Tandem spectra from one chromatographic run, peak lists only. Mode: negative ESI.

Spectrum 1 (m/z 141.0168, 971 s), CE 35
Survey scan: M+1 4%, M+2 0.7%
mz, rel. int.
59.0135, 100

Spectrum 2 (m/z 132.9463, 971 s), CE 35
mz, rel. int.
51.0244, 16
59.0135, 100
62.9738, 17
89.8644, 18
94.9016, 20

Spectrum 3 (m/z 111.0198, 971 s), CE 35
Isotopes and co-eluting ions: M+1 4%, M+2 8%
mz, rel. int.
55.5289, 51
71.2715, 61
72.9812, 49
75.7882, 55
91.4688, 48
95.6444, 51
103.0829, 59
111.0193, 100

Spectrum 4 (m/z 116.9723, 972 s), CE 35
mz, rel. int.
59.0134, 100
65.9305, 31
73.0289, 39
99.9255, 39
102.9713, 32

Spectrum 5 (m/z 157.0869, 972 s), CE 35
mz, rel. int.
59.0135, 100

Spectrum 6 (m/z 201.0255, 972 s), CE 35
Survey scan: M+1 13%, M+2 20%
mz, rel. int.
59.0134, 100
66.0571, 21
78.0790, 15
80.0171, 17
84.1052, 15
189.0420, 20

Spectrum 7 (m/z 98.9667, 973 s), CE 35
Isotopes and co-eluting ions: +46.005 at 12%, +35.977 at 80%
mz, rel. int.
57.0738, 22
59.0134, 45
60.9926, 100
81.8675, 26

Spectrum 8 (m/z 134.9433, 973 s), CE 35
mz, rel. int.
59.0133, 100
92.0155, 57
92.0247, 79

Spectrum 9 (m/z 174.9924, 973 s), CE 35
mz, rel. int.
50.9266, 19
59.0135, 100
138.9152, 17
145.1276, 18

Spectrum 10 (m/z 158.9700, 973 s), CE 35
mz, rel. int.
59.0135, 100
60.0167, 4
61.0176, 6

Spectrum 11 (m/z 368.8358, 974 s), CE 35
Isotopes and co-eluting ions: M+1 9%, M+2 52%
mz, rel. int.
59.0135, 100
132.9459, 69
149.9898, 68
179.1782, 57
280.6990, 59

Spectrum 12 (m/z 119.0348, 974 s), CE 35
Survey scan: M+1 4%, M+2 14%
mz, rel. int.
59.0135, 100

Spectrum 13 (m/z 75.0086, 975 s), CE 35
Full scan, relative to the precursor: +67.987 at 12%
mz, rel. int.
75.0082, 100

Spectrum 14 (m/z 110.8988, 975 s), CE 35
mz, rel. int.
79.8704, 100
81.1661, 80
86.5656, 88

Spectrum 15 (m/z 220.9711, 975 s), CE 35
mz, rel. int.
58.0257, 42
59.0134, 100
168.1652, 43
205.1227, 45

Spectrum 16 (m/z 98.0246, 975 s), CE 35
mz, rel. int.
59.4462, 88
98.0241, 100

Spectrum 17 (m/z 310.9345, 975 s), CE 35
mz, rel. int.
59.0133, 100
112.0815, 26
207.7907, 33

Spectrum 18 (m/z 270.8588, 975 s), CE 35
mz, rel. int.
59.0135, 100
67.9157, 68
85.0351, 77
86.0947, 73
177.1857, 65
187.9753, 75
223.9616, 64

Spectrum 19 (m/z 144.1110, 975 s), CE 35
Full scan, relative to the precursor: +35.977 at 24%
mz, rel. int.
55.0024, 63
57.9284, 65
61.9880, 100
79.9866, 64
104.1021, 62
124.9537, 62
144.1104, 86

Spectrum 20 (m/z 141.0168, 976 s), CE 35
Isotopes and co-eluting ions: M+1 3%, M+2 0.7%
mz, rel. int.
59.0135, 100

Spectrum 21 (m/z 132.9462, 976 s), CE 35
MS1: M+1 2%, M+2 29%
mz, rel. int.
55.8703, 19
59.0135, 100
68.3804, 17
71.0132, 18
91.3385, 18
122.7725, 19
127.2486, 18

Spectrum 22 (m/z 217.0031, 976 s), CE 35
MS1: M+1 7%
mz, rel. int.
57.9869, 5
59.0135, 100
68.4560, 6
75.7022, 5
80.6282, 6
81.4314, 5
86.7729, 7
110.3056, 7
158.3855, 6
160.5238, 7
174.9918, 31
202.7033, 6

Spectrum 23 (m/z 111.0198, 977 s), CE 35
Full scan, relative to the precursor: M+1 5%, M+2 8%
mz, rel. int.
53.0579, 53
67.9022, 43
106.0134, 44
111.0198, 100

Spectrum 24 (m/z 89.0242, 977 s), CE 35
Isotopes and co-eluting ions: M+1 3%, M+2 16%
mz, rel. int.
50.1491, 65
51.1632, 72
52.2077, 65
57.9454, 59
59.5549, 66
59.8060, 62
60.4131, 63
60.4519, 62
75.5755, 67
89.0239, 100

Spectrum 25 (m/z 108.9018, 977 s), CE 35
mz, rel. int.
50.6945, 81
53.8249, 77
55.3121, 100
67.7437, 95
79.4690, 83
81.5538, 98
84.6938, 83

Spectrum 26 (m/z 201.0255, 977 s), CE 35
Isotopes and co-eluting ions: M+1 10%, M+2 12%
mz, rel. int.
52.9391, 13
59.0135, 100
78.0829, 14
84.1161, 13
130.9525, 13
134.0338, 13

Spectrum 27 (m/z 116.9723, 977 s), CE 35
mz, rel. int.
59.0134, 100
67.3784, 40
73.0290, 65
88.4755, 58
92.6630, 38
100.5553, 45

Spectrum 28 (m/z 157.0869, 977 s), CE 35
mz, rel. int.
59.0135, 100

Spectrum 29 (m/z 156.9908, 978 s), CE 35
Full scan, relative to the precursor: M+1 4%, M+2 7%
mz, rel. int.
59.0135, 100

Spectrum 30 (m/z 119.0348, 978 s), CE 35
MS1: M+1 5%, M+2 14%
mz, rel. int.
59.0135, 100

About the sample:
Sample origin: Vibrio cholerae
Mass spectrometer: Thermo Fusion Orbitrap
This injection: strain: N16961 background; material: bacterial cells; method: hilic neg; sample source: Bacterial origin; factor: mutanat
Title: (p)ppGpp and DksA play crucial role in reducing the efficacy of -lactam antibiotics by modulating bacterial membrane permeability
